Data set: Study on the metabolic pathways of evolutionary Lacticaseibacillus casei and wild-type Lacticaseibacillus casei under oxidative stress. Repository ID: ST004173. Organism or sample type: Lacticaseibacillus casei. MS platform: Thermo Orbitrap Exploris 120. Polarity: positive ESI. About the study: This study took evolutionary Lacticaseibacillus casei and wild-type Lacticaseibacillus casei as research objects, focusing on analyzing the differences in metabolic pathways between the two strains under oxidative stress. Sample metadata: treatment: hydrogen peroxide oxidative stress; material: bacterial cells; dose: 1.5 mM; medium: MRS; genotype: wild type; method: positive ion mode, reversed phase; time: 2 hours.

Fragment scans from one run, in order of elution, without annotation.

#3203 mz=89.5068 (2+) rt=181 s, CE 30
BEGIN PEAKS
    42.034 / 15
    44.050 / 44
    68.994 / 4
    77.999 / 92
    78.500 / 4
    82.997 / 4
    86.506 / 3
    87.004 / 100
    87.505 / 5
    89.507 / 11
    96.010 / 3
    98.512 / 11
    113.964 / 37
    131.974 / 12
END PEAKS

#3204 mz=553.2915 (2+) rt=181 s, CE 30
BEGIN PEAKS
    127.086 / 28
    129.102 / 100
    157.097 / 31
    382.705 / 28
    383.208 / 66
    383.710 / 36
    555.309 / 23
    667.352 / 56
    668.357 / 85
    669.358 / 38
    765.409 / 66
    766.411 / 51
    822.430 / 65
    823.432 / 74
END PEAKS

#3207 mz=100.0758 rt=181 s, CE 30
BEGIN PEAKS
    100.039 / 1
    100.076 / 100
END PEAKS

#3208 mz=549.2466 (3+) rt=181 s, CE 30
BEGIN PEAKS
    171.076 / 37
    173.056 / 68
    380.194 / 62
    604.312 / 52
    636.313 / 46
    647.830 / 100
    648.332 / 52
    679.827 / 50
    695.383 / 62
    705.342 / 81
    705.842 / 50
    733.852 / 44
    737.340 / 38
    737.842 / 38
END PEAKS

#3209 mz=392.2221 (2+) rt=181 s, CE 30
BEGIN PEAKS
    86.096 / 26
    101.071 / 84
    115.087 / 7
    129.066 / 58
    155.082 / 13
    226.155 / 9
    244.165 / 25
    301.187 / 12
    414.235 / 100
    415.237 / 17
    584.340 / 31
    585.342 / 8
    655.378 / 34
    656.380 / 10
END PEAKS

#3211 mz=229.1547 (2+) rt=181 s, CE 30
BEGIN PEAKS
    70.065 / 9
    86.096 / 71
    116.071 / 100
    229.155 / 13
END PEAKS

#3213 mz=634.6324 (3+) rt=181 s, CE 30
BEGIN PEAKS
    171.076 / 22
    237.123 / 15
    242.150 / 13
    260.124 / 36
    260.161 / 27
    268.129 / 15
    357.178 / 28
    412.219 / 14
    430.230 / 100
    693.824 / 50
    694.325 / 38
    764.402 / 14
    821.424 / 21
    949.485 / 13
END PEAKS

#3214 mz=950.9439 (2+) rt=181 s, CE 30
BEGIN PEAKS
    268.129 / 9
    357.177 / 11
    823.382 / 19
    823.882 / 10
    871.909 / 100
    872.407 / 72
    872.896 / 10
    1007.490 / 26
    1122.518 / 18
    1307.597 / 14
    1475.689 / 15
    1532.708 / 12
    1645.762 / 37
    1646.748 / 25
END PEAKS

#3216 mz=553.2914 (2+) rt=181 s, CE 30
BEGIN PEAKS
    127.087 / 25
    129.102 / 100
    157.097 / 38
    334.180 / 21
    382.707 / 54
    383.208 / 52
    466.740 / 21
    667.353 / 88
    668.356 / 59
    764.402 / 51
    765.407 / 56
    821.425 / 53
    822.428 / 86
    823.430 / 21
END PEAKS

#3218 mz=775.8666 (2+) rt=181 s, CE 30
BEGIN PEAKS
    155.082 / 34
    186.124 / 13
    187.108 / 100
    244.130 / 49
    396.190 / 12
    412.219 / 20
    493.240 / 14
    582.290 / 23
    679.340 / 41
    680.345 / 12
    736.363 / 18
    814.384 / 11
    1139.508 / 11
    1307.598 / 12
END PEAKS

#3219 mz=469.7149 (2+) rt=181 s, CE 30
BEGIN PEAKS
    102.055 / 20
    127.087 / 23
    141.066 / 42
    147.076 / 100
    155.081 / 31
    159.076 / 60
    171.077 / 55
    187.071 / 40
    268.129 / 44
    315.166 / 29
    438.198 / 80
    485.235 / 46
    582.288 / 52
    606.287 / 24
END PEAKS

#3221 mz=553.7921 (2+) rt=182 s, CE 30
BEGIN PEAKS
    127.086 / 19
    129.102 / 87
    157.097 / 34
    334.180 / 25
    382.706 / 77
    383.208 / 28
    466.242 / 17
    497.283 / 16
    667.354 / 100
    668.353 / 25
    764.406 / 75
    765.410 / 24
    821.426 / 99
    822.428 / 37
END PEAKS

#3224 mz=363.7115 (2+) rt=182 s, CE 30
BEGIN PEAKS
    86.060 / 62
    86.096 / 64
    115.087 / 86
    143.082 / 55
    143.118 / 16
    171.076 / 80
    244.166 / 31
    414.235 / 100
    415.238 / 18
    425.214 / 17
    442.241 / 63
    584.340 / 40
    612.347 / 24
    655.378 / 20
END PEAKS

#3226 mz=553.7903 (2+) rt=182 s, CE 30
BEGIN PEAKS
    127.087 / 21
    129.102 / 83
    157.097 / 29
    334.180 / 22
    382.706 / 66
    383.207 / 26
    497.283 / 18
    667.353 / 100
    668.355 / 29
    764.405 / 72
    765.408 / 23
    821.427 / 85
    822.428 / 33
    950.473 / 16
END PEAKS

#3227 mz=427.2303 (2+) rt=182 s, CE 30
BEGIN PEAKS
    101.071 / 24
    129.066 / 10
    143.082 / 13
    171.076 / 71
    221.624 / 8
    284.160 / 14
    363.201 / 20
    425.215 / 16
    442.241 / 100
    443.244 / 16
    555.326 / 11
    612.346 / 32
    613.350 / 8
    725.395 / 26
END PEAKS

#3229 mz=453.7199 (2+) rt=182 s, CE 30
BEGIN PEAKS
    127.087 / 41
    129.102 / 22
    155.082 / 56
    171.076 / 32
    226.119 / 32
    244.129 / 60
    268.129 / 47
    339.167 / 27
    396.188 / 26
    414.198 / 44
    511.251 / 59
    535.252 / 100
    536.254 / 21
    663.310 / 81
END PEAKS

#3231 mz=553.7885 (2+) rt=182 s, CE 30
BEGIN PEAKS
    127.087 / 24
    129.102 / 85
    155.081 / 18
    157.097 / 32
    334.180 / 23
    382.706 / 77
    383.208 / 27
    497.283 / 18
    667.353 / 100
    668.355 / 26
    764.405 / 71
    765.408 / 26
    821.427 / 79
    822.430 / 29
END PEAKS

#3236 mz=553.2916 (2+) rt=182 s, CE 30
BEGIN PEAKS
    127.087 / 26
    129.102 / 78
    157.097 / 29
    203.103 / 18
    334.180 / 16
    382.706 / 69
    383.207 / 22
    667.352 / 100
    668.354 / 28
    764.405 / 64
    765.406 / 20
    821.426 / 65
    822.429 / 27
    950.473 / 16
END PEAKS

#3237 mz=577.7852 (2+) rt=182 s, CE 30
BEGIN PEAKS
    155.082 / 16
    159.113 / 37
    375.698 / 15
    407.698 / 45
    408.199 / 15
    436.208 / 16
    452.735 / 15
    484.735 / 100
    485.236 / 39
    513.278 / 12
    570.300 / 35
    807.411 / 19
    871.409 / 18
    904.465 / 22
END PEAKS

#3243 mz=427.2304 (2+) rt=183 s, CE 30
BEGIN PEAKS
    101.071 / 34
    129.066 / 14
    143.082 / 18
    171.076 / 100
    172.080 / 22
    244.129 / 38
    284.160 / 15
    363.702 / 34
    425.215 / 15
    442.241 / 86
    443.243 / 87
    612.348 / 18
    613.350 / 38
    726.396 / 35
END PEAKS

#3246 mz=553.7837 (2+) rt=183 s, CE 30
BEGIN PEAKS
    127.087 / 33
    129.102 / 83
    155.081 / 24
    157.097 / 28
    203.103 / 33
    334.180 / 29
    382.706 / 87
    383.206 / 22
    667.353 / 100
    668.355 / 30
    764.406 / 56
    765.404 / 24
    821.428 / 61
    950.476 / 20
END PEAKS

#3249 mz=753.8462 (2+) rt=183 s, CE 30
BEGIN PEAKS
    155.082 / 16
    171.076 / 11
    242.114 / 10
    244.129 / 88
    245.133 / 7
    301.151 / 25
    357.139 / 11
    398.204 / 100
    399.208 / 12
    598.281 / 8
    651.312 / 9
    669.319 / 19
    692.295 / 8
    710.312 / 13
END PEAKS

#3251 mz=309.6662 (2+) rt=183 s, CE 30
BEGIN PEAKS
    70.065 / 15
    84.081 / 10
    86.060 / 12
    120.081 / 98
    129.102 / 10
    147.113 / 10
    171.076 / 12
    177.102 / 100
    207.621 / 18
    226.155 / 10
    244.166 / 42
    301.187 / 28
    414.235 / 42
    415.240 / 9
END PEAKS

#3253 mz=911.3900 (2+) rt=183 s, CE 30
BEGIN PEAKS
    300.119 / 80
    333.156 / 33
    379.161 / 34
    397.172 / 61
    408.188 / 36
    436.183 / 51
    894.443 / 87
    895.444 / 24
    958.441 / 84
    959.442 / 27
    1193.555 / 100
    1194.553 / 43
    1257.555 / 69
    1258.557 / 29
END PEAKS

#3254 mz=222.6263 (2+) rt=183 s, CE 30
BEGIN PEAKS
    70.065 / 100
    72.081 / 18
    84.044 / 60
    86.096 / 14
    115.087 / 18
    120.081 / 17
    129.102 / 11
    130.050 / 66
    135.594 / 21
    144.081 / 12
    173.128 / 29
    176.107 / 9
    201.123 / 11
    227.103 / 10
END PEAKS

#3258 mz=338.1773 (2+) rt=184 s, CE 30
BEGIN PEAKS
    72.081 / 12
    86.060 / 18
    86.096 / 23
    120.081 / 100
    129.102 / 24
    171.076 / 13
    177.102 / 61
    226.155 / 20
    236.132 / 23
    244.166 / 11
    301.187 / 20
    358.208 / 14
    414.235 / 19
    471.257 / 16
END PEAKS

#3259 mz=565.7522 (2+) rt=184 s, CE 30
BEGIN PEAKS
    143.118 / 41
    155.082 / 14
    159.077 / 12
    171.077 / 25
    171.113 / 19
    191.066 / 14
    258.109 / 14
    288.119 / 100
    345.141 / 24
    383.156 / 17
    458.188 / 86
    459.191 / 15
    545.225 / 11
    715.290 / 16
END PEAKS

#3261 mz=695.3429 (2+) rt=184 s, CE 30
BEGIN PEAKS
    187.108 / 88
    197.103 / 34
    214.130 / 27
    268.129 / 23
    357.178 / 35
    454.230 / 91
    513.242 / 32
    612.313 / 23
    669.332 / 41
    721.351 / 34
    908.459 / 38
    936.454 / 100
    937.456 / 38
    1203.578 / 39
END PEAKS

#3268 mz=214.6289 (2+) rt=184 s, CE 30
BEGIN PEAKS
    70.065 / 100
    84.044 / 28
    86.097 / 11
    102.055 / 2
    115.087 / 8
    127.597 / 8
    129.102 / 2
    130.050 / 31
    157.134 / 9
    169.134 / 5
    185.128 / 4
    227.103 / 5
END PEAKS

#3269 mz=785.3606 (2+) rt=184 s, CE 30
BEGIN PEAKS
    171.076 / 30
    260.124 / 100
    261.127 / 7
    300.119 / 10
    1027.442 / 11
    1055.512 / 7
    1126.555 / 8
    1138.549 / 9
    1166.543 / 15
    1197.508 / 9
    1282.602 / 45
    1283.606 / 21
    1310.597 / 28
    1311.604 / 11
END PEAKS

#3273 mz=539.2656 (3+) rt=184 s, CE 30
BEGIN PEAKS
    171.076 / 39
    244.166 / 37
    295.656 / 37
    301.188 / 53
    372.225 / 49
    383.193 / 100
    442.728 / 29
    528.316 / 38
    643.341 / 71
    644.344 / 27
    704.348 / 31
    714.377 / 28
    732.345 / 29
    771.401 / 41
END PEAKS

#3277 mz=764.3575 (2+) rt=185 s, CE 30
BEGIN PEAKS
    171.077 / 28
    260.124 / 100
    261.127 / 7
    300.119 / 7
    1011.452 / 7
    1084.540 / 7
    1096.539 / 13
    1124.534 / 16
    1125.535 / 7
    1155.504 / 10
    1240.593 / 47
    1241.594 / 24
    1268.589 / 24
    1269.590 / 13
END PEAKS

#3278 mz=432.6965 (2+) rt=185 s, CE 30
BEGIN PEAKS
    102.055 / 32
    127.087 / 38
    130.050 / 27
    148.060 / 51
    155.082 / 42
    171.076 / 43
    316.661 / 83
    317.162 / 28
    318.129 / 48
    345.172 / 29
    519.268 / 100
    547.263 / 50
    596.315 / 37
    717.332 / 25
END PEAKS

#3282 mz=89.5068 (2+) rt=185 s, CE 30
BEGIN PEAKS
    41.808 / 2
    42.034 / 10
    44.049 / 52
    68.994 / 3
    72.044 / 4
    77.999 / 100
    78.500 / 4
    82.997 / 4
    87.004 / 99
    87.504 / 3
    89.507 / 9
    98.512 / 10
    113.964 / 33
    131.974 / 10
END PEAKS

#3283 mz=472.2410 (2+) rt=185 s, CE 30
BEGIN PEAKS
    102.055 / 42
    155.081 / 14
    173.092 / 18
    181.097 / 32
    183.113 / 29
    187.108 / 23
    208.108 / 50
    209.092 / 39
    229.118 / 72
    244.130 / 17
    338.135 / 24
    355.161 / 24
    454.230 / 100
    588.273 / 16
END PEAKS

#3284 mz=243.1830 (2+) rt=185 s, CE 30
BEGIN PEAKS
    62.060 / 20
    81.070 / 5
    102.091 / 100
    103.095 / 4
    123.117 / 35
    124.120 / 2
    128.107 / 5
    184.169 / 2
    243.183 / 39
    302.196 / 63
    303.200 / 9
    424.306 / 11
    425.309 / 3
END PEAKS

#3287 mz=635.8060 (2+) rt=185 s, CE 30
BEGIN PEAKS
    143.081 / 11
    147.077 / 4
    171.077 / 31
    244.129 / 5
    260.124 / 100
    261.127 / 8
    471.233 / 5
    770.346 / 4
    898.403 / 22
    899.405 / 7
    983.491 / 80
    984.493 / 31
    1011.485 / 34
    1012.489 / 13
END PEAKS

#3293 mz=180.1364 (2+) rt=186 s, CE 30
BEGIN PEAKS
    69.070 / 12
    72.081 / 25
    84.081 / 63
    85.084 / 3
    86.096 / 100
    87.100 / 4
    101.107 / 5
    118.086 / 3
    129.102 / 33
    147.113 / 14
    229.155 / 15
    246.181 / 24
    247.185 / 3
END PEAKS

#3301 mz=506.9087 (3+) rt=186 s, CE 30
BEGIN PEAKS
    156.077 / 45
    171.076 / 58
    213.098 / 42
    254.114 / 30
    272.124 / 46
    305.651 / 38
    337.650 / 76
    338.151 / 28
    382.169 / 46
    400.182 / 44
    485.272 / 63
    610.296 / 45
    674.293 / 100
    675.294 / 28
END PEAKS

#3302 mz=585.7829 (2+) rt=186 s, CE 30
BEGIN PEAKS
    127.087 / 27
    155.082 / 42
    159.113 / 37
    171.077 / 24
    244.129 / 44
    415.165 / 58
    415.695 / 62
    416.198 / 27
    492.732 / 100
    493.234 / 42
    570.301 / 31
    830.384 / 24
    887.404 / 63
    984.459 / 30
END PEAKS

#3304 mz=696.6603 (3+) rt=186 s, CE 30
BEGIN PEAKS
    155.082 / 55
    159.077 / 54
    169.097 / 33
    170.045 / 39
    171.076 / 32
    187.071 / 100
    187.106 / 29
    205.082 / 86
    226.119 / 30
    268.129 / 69
    373.171 / 53
    543.240 / 48
    640.296 / 52
    1181.566 / 30
END PEAKS

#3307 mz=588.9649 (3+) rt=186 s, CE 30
BEGIN PEAKS
    177.102 / 72
    382.706 / 16
    554.304 / 16
    667.353 / 67
    668.355 / 18
    724.371 / 15
    724.874 / 13
    764.403 / 12
    780.898 / 100
    781.398 / 73
    781.897 / 28
    797.392 / 25
    798.398 / 12
    821.430 / 15
END PEAKS

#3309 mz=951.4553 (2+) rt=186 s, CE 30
BEGIN PEAKS
    187.108 / 32
    357.177 / 25
    454.230 / 100
    455.232 / 21
    624.299 / 20
    721.351 / 44
    726.353 / 22
    778.373 / 27
    1025.464 / 27
    1124.536 / 18
    1181.556 / 32
    1182.554 / 18
    1448.678 / 43
    1449.676 / 35
END PEAKS

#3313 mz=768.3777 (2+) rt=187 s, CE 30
BEGIN PEAKS
    189.087 / 41
    268.129 / 24
    286.140 / 100
    553.262 / 74
    588.275 / 29
    758.378 / 25
    898.472 / 27
    926.471 / 29
    955.495 / 25
    983.491 / 87
    984.493 / 29
    1222.614 / 27
    1250.613 / 57
    1251.615 / 27
END PEAKS

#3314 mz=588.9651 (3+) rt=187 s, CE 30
BEGIN PEAKS
    177.102 / 87
    292.661 / 17
    382.707 / 21
    554.306 / 18
    667.353 / 70
    668.355 / 25
    724.375 / 21
    724.878 / 17
    764.402 / 17
    780.899 / 100
    781.397 / 95
    781.898 / 43
    797.388 / 23
    821.426 / 18
END PEAKS

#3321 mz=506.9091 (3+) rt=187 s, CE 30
BEGIN PEAKS
    156.077 / 50
    171.077 / 60
    213.099 / 48
    254.114 / 36
    272.124 / 31
    305.651 / 35
    337.650 / 65
    382.169 / 36
    400.182 / 40
    462.203 / 28
    485.273 / 69
    610.296 / 50
    674.292 / 100
    675.296 / 30
END PEAKS

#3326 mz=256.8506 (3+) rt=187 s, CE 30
BEGIN PEAKS
    81.070 / 23
    85.065 / 21
    102.091 / 73
    123.117 / 83
    143.094 / 56
    193.138 / 100
    193.640 / 24
    202.107 / 69
    223.488 / 14
    234.177 / 21
    245.150 / 15
    302.196 / 65
    314.712 / 12
    345.238 / 33
END PEAKS

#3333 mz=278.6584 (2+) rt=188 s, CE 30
BEGIN PEAKS
    70.065 / 84
    72.081 / 70
    84.044 / 17
    86.096 / 20
    127.087 / 14
    129.102 / 100
    130.050 / 14
    147.077 / 16
    155.081 / 19
    157.097 / 20
    215.139 / 24
    227.102 / 9
    244.129 / 42
    301.151 / 14
END PEAKS

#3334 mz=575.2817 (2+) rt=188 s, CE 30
BEGIN PEAKS
    143.118 / 48
    171.077 / 61
    226.119 / 48
    244.094 / 24
    268.131 / 22
    284.124 / 46
    285.157 / 40
    301.151 / 62
    339.166 / 33
    396.187 / 56
    471.220 / 100
    481.238 / 34
    509.236 / 96
    679.307 / 62
END PEAKS

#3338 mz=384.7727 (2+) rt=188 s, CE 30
BEGIN PEAKS
    86.096 / 17
    102.091 / 100
    110.071 / 16
    123.117 / 27
    184.170 / 18
    202.107 / 16
    234.178 / 24
    301.118 / 15
    314.651 / 27
    334.728 / 50
    335.229 / 16
    384.772 / 51
    485.286 / 19
    585.375 / 48
END PEAKS

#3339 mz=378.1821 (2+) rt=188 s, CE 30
BEGIN PEAKS
    84.045 / 13
    86.060 / 37
    86.096 / 60
    102.055 / 21
    130.050 / 18
    143.118 / 100
    148.061 / 29
    171.077 / 39
    171.113 / 12
    205.082 / 12
    268.130 / 20
    318.130 / 30
    415.182 / 43
    438.191 / 13
END PEAKS

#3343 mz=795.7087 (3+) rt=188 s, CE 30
BEGIN PEAKS
    169.134 / 40
    171.077 / 60
    226.119 / 60
    242.114 / 39
    244.129 / 100
    268.130 / 48
    301.151 / 87
    339.207 / 66
    367.198 / 40
    667.342 / 95
    898.406 / 43
    1236.560 / 54
    1477.673 / 47
    1718.781 / 39
END PEAKS

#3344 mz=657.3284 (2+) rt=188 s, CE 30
BEGIN PEAKS
    171.077 / 13
    217.118 / 39
    235.119 / 9
    286.104 / 9
    314.171 / 100
    315.175 / 11
    335.656 / 12
    359.193 / 19
    363.178 / 14
    399.187 / 10
    474.220 / 16
    573.316 / 15
    754.323 / 8
    840.427 / 10
END PEAKS

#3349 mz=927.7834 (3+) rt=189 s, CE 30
BEGIN PEAKS
    242.114 / 44
    370.172 / 27
    709.369 / 33
    709.870 / 22
    795.394 / 70
    795.894 / 47
    796.395 / 19
    1086.025 / 92
    1086.517 / 100
    1087.009 / 60
    1150.043 / 50
    1150.548 / 73
    1151.040 / 33
    1207.088 / 19
END PEAKS

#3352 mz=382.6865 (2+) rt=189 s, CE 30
BEGIN PEAKS
    84.081 / 16
    102.055 / 12
    129.102 / 16
    147.113 / 16
    167.082 / 43
    178.050 / 11
    195.076 / 27
    196.060 / 28
    217.134 / 24
    226.155 / 15
    244.166 / 100
    259.075 / 17
    391.234 / 10
    488.287 / 16
END PEAKS

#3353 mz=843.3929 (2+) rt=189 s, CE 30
BEGIN PEAKS
    169.097 / 14
    244.129 / 45
    268.129 / 25
    414.198 / 50
    511.252 / 100
    512.254 / 16
    624.262 / 14
    681.319 / 20
    752.321 / 12
    778.373 / 46
    835.394 / 27
    908.411 / 15
    1019.443 / 14
    1175.538 / 20
END PEAKS

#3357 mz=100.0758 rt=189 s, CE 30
BEGIN PEAKS
    100.040 / 1
    100.076 / 100
END PEAKS

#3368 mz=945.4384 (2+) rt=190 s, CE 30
BEGIN PEAKS
    188.071 / 36
    244.129 / 45
    268.129 / 23
    414.198 / 53
    511.252 / 100
    512.255 / 24
    681.319 / 24
    778.373 / 62
    779.376 / 22
    835.394 / 40
    836.396 / 17
    851.391 / 21
    908.411 / 22
    1175.534 / 27
END PEAKS

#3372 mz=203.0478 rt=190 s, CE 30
BEGIN PEAKS
    156.039 / 19
    157.042 / 100
    203.048 / 7
END PEAKS

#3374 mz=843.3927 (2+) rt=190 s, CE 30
BEGIN PEAKS
    171.077 / 17
    244.129 / 63
    268.129 / 38
    288.155 / 21
    414.198 / 56
    415.202 / 20
    511.252 / 100
    512.255 / 53
    681.319 / 19
    778.373 / 40
    779.377 / 36
    835.395 / 19
    836.400 / 23
    1176.533 / 21
END PEAKS

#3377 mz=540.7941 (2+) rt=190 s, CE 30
BEGIN PEAKS
    129.102 / 57
    157.097 / 28
    171.076 / 12
    183.113 / 12
    257.125 / 13
    328.198 / 14
    363.201 / 27
    425.214 / 19
    442.241 / 29
    725.395 / 100
    726.397 / 27
    853.453 / 30
    854.457 / 11
    924.490 / 30
END PEAKS

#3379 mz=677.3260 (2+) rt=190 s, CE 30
BEGIN PEAKS
    146.060 / 15
    155.081 / 6
    171.076 / 6
    188.071 / 100
    205.097 / 29
    301.151 / 7
    471.220 / 32
    472.224 / 7
    509.234 / 11
    677.316 / 11
    679.327 / 7
    809.380 / 16
    979.449 / 14
    980.451 / 8
END PEAKS

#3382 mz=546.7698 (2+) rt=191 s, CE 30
BEGIN PEAKS
    143.118 / 37
    147.077 / 20
    155.082 / 18
    171.077 / 41
    227.102 / 14
    244.129 / 100
    268.129 / 17
    301.151 / 20
    339.167 / 21
    414.199 / 92
    438.197 / 13
    481.237 / 16
    509.235 / 47
    679.309 / 24
END PEAKS

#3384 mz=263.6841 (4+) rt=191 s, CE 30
BEGIN PEAKS
    114.565 / 14
    123.117 / 100
    143.094 / 69
    145.049 / 15
    157.134 / 13
    184.134 / 15
    187.107 / 13
    193.138 / 95
    193.640 / 24
    202.107 / 80
    245.148 / 16
    284.187 / 14
    302.197 / 49
    345.239 / 25
END PEAKS

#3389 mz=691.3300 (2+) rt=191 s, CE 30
BEGIN PEAKS
    145.097 / 25
    154.042 / 26
    171.077 / 49
    200.047 / 26
    254.114 / 28
    272.124 / 37
    318.111 / 35
    462.201 / 38
    485.273 / 46
    495.256 / 38
    513.267 / 32
    525.251 / 58
    525.753 / 33
    537.234 / 100
END PEAKS

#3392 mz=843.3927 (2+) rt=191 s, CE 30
BEGIN PEAKS
    155.082 / 16
    244.129 / 56
    268.129 / 29
    339.166 / 16
    414.199 / 49
    511.252 / 100
    512.253 / 23
    624.262 / 15
    681.318 / 20
    778.374 / 47
    779.377 / 19
    835.394 / 26
    908.413 / 18
    1175.534 / 18
END PEAKS

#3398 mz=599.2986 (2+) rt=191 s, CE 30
BEGIN PEAKS
    127.087 / 29
    155.082 / 26
    171.077 / 35
    318.144 / 17
    414.236 / 90
    486.743 / 41
    487.243 / 18
    535.269 / 74
    535.771 / 36
    655.341 / 88
    656.341 / 26
    859.428 / 23
    972.478 / 100
    973.482 / 45
END PEAKS

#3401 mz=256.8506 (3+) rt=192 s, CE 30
BEGIN PEAKS
    81.070 / 18
    102.091 / 100
    120.081 / 7
    123.117 / 58
    164.610 / 9
    193.139 / 63
    193.640 / 15
    202.108 / 28
    284.185 / 5
    302.196 / 48
    303.199 / 7
    324.217 / 7
    345.239 / 25
    346.242 / 6
END PEAKS

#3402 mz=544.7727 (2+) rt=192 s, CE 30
BEGIN PEAKS
    120.081 / 67
    143.081 / 52
    171.076 / 95
    177.102 / 100
    260.124 / 56
    301.187 / 41
    442.727 / 91
    443.229 / 48
    528.314 / 51
    643.341 / 73
    714.379 / 52
    771.399 / 92
    772.402 / 42
    884.448 / 36
END PEAKS

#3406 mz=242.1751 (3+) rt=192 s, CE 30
BEGIN PEAKS
    81.070 / 31
    102.091 / 88
    123.117 / 100
    129.102 / 23
    140.143 / 25
    164.610 / 12
    171.125 / 68
    193.138 / 44
    197.129 / 14
    202.107 / 45
    225.124 / 14
    258.170 / 58
    302.196 / 37
    345.238 / 17
END PEAKS

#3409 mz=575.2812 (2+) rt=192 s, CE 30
BEGIN PEAKS
    143.118 / 44
    171.076 / 70
    217.118 / 39
    226.119 / 38
    301.151 / 42
    302.133 / 45
    314.171 / 75
    314.650 / 44
    363.178 / 39
    428.215 / 37
    471.219 / 63
    472.205 / 65
    509.235 / 100
    679.305 / 60
END PEAKS

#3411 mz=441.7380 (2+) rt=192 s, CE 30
BEGIN PEAKS
    101.071 / 43
    127.087 / 37
    155.082 / 46
    171.076 / 18
    171.113 / 11
    187.108 / 100
    188.103 / 9
    242.114 / 50
    244.129 / 45
    313.187 / 26
    341.182 / 23
    370.209 / 10
    398.204 / 12
    540.276 / 11
END PEAKS

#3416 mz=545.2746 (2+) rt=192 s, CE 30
BEGIN PEAKS
    120.081 / 70
    143.081 / 55
    171.076 / 91
    177.102 / 100
    301.187 / 42
    372.225 / 36
    442.727 / 97
    443.228 / 55
    528.314 / 51
    643.341 / 66
    714.378 / 53
    771.399 / 96
    772.401 / 35
    884.448 / 38
END PEAKS

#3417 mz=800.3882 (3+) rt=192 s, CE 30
BEGIN PEAKS
    183.149 / 22
    217.118 / 100
    226.119 / 10
    256.129 / 40
    274.140 / 24
    341.219 / 14
    442.231 / 12
    513.268 / 10
    564.278 / 11
    621.301 / 11
    800.389 / 13
    969.426 / 10
    989.505 / 14
    1194.540 / 11
END PEAKS

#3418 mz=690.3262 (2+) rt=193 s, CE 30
BEGIN PEAKS
    155.081 / 21
    171.076 / 13
    189.087 / 61
    228.098 / 13
    268.131 / 16
    286.140 / 100
    288.120 / 13
    456.209 / 19
    493.240 / 14
    550.262 / 26
    553.261 / 89
    554.262 / 18
    610.283 / 32
    835.393 / 42
END PEAKS

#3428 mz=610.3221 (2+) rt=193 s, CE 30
BEGIN PEAKS
    127.087 / 82
    155.081 / 74
    171.076 / 40
    183.149 / 45
    268.129 / 32
    286.176 / 44
    353.218 / 40
    440.239 / 26
    456.246 / 53
    535.287 / 30
    553.297 / 35
    610.320 / 72
    612.310 / 53
    669.331 / 100
END PEAKS

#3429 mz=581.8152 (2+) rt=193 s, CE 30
BEGIN PEAKS
    143.118 / 26
    171.076 / 30
    183.149 / 36
    353.219 / 22
    411.727 / 31
    496.762 / 24
    497.263 / 12
    555.289 / 39
    612.310 / 100
    613.313 / 25
    725.394 / 20
    822.447 / 21
    879.468 / 25
    992.517 / 26
END PEAKS

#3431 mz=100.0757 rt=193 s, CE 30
BEGIN PEAKS
    100.039 / 1
    100.076 / 100
END PEAKS

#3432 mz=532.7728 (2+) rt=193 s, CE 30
BEGIN PEAKS
    127.087 / 47
    129.102 / 70
    155.082 / 83
    169.097 / 30
    171.076 / 38
    187.108 / 31
    226.119 / 42
    244.129 / 100
    301.151 / 51
    509.235 / 62
    608.304 / 33
    647.318 / 27
    665.326 / 86
    952.482 / 31
END PEAKS

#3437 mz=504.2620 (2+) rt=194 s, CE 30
BEGIN PEAKS
    127.087 / 28
    129.102 / 39
    155.081 / 41
    171.076 / 22
    187.108 / 100
    244.129 / 46
    339.166 / 13
    438.232 / 11
    481.241 / 12
    509.236 / 34
    580.309 / 14
    608.304 / 16
    647.314 / 10
    665.326 / 21
END PEAKS

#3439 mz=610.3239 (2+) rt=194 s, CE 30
BEGIN PEAKS
    127.087 / 41
    143.118 / 23
    155.082 / 36
    171.077 / 33
    183.149 / 39
    268.129 / 23
    353.219 / 34
    440.239 / 26
    525.273 / 27
    610.324 / 36
    612.310 / 54
    669.332 / 100
    670.335 / 23
    1049.539 / 25
END PEAKS

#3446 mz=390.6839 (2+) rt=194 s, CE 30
BEGIN PEAKS
    102.055 / 13
    129.102 / 19
    147.113 / 18
    167.081 / 62
    185.092 / 32
    217.134 / 26
    226.155 / 16
    244.165 / 100
    244.647 / 15
    247.075 / 21
    275.069 / 15
    307.165 / 14
    355.187 / 13
    488.287 / 14
END PEAKS

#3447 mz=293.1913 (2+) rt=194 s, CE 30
BEGIN PEAKS
    62.060 / 12
    70.065 / 10
    81.070 / 8
    86.096 / 16
    102.091 / 68
    123.117 / 51
    145.050 / 13
    193.138 / 100
    193.640 / 22
    202.107 / 72
    293.191 / 19
    302.196 / 31
    345.238 / 9
    402.213 / 18
END PEAKS

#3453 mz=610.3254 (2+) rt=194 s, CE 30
BEGIN PEAKS
    127.087 / 29
    143.118 / 21
    155.081 / 22
    171.076 / 37
    183.149 / 36
    207.080 / 27
    235.075 / 75
    353.219 / 32
    440.239 / 23
    525.273 / 25
    610.326 / 24
    612.310 / 53
    669.332 / 100
    670.333 / 26
END PEAKS

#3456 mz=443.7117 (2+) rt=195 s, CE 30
BEGIN PEAKS
    102.055 / 54
    120.066 / 84
    126.055 / 42
    171.076 / 79
    189.087 / 35
    195.112 / 28
    199.072 / 38
    216.098 / 37
    217.081 / 55
    227.103 / 68
    244.129 / 30
    324.156 / 100
    327.163 / 27
    437.241 / 36
END PEAKS

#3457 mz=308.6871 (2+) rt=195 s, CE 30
BEGIN PEAKS
    70.065 / 9
    86.060 / 10
    86.096 / 88
    120.081 / 6
    128.071 / 27
    143.082 / 6
    143.118 / 100
    144.122 / 5
    145.097 / 21
    163.108 / 13
    171.076 / 51
    171.113 / 10
    284.161 / 20
    446.261 / 16
END PEAKS

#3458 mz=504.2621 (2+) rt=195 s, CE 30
BEGIN PEAKS
    127.087 / 29
    129.102 / 40
    155.082 / 41
    171.076 / 19
    187.108 / 100
    188.111 / 21
    244.129 / 43
    245.132 / 13
    339.166 / 10
    509.235 / 22
    510.239 / 19
    581.315 / 11
    609.309 / 12
    666.327 / 13
END PEAKS

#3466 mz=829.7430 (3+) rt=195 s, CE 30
BEGIN PEAKS
    299.171 / 20
    496.762 / 30
    555.289 / 19
    612.310 / 44
    992.516 / 100
    993.519 / 49
    1162.621 / 50
    1163.623 / 26
    1167.072 / 20
    1167.575 / 29
    1168.075 / 16
    1277.648 / 25
    1278.650 / 16
    1447.761 / 16
END PEAKS

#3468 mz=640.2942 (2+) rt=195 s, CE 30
BEGIN PEAKS
    171.077 / 45
    268.130 / 17
    318.130 / 44
    339.165 / 20
    396.185 / 17
    415.182 / 100
    416.186 / 14
    472.203 / 9
    481.278 / 24
    509.274 / 19
    585.252 / 59
    586.255 / 11
    679.344 / 14
    695.336 / 12
END PEAKS

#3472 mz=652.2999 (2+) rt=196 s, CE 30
BEGIN PEAKS
    143.082 / 40
    147.076 / 70
    171.076 / 81
    198.087 / 16
    214.118 / 20
    242.113 / 100
    285.156 / 29
    313.150 / 41
    339.166 / 17
    388.183 / 77
    616.306 / 16
    898.407 / 24
    916.414 / 28
    1086.488 / 16
END PEAKS

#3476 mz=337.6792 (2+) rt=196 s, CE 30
BEGIN PEAKS
    72.081 / 61
    84.044 / 7
    120.081 / 9
    130.050 / 11
    143.118 / 93
    147.076 / 27
    165.594 / 8
    166.085 / 6
    171.113 / 15
    227.102 / 13
    233.128 / 20
    244.129 / 100
    245.132 / 9
    261.123 / 13
END PEAKS
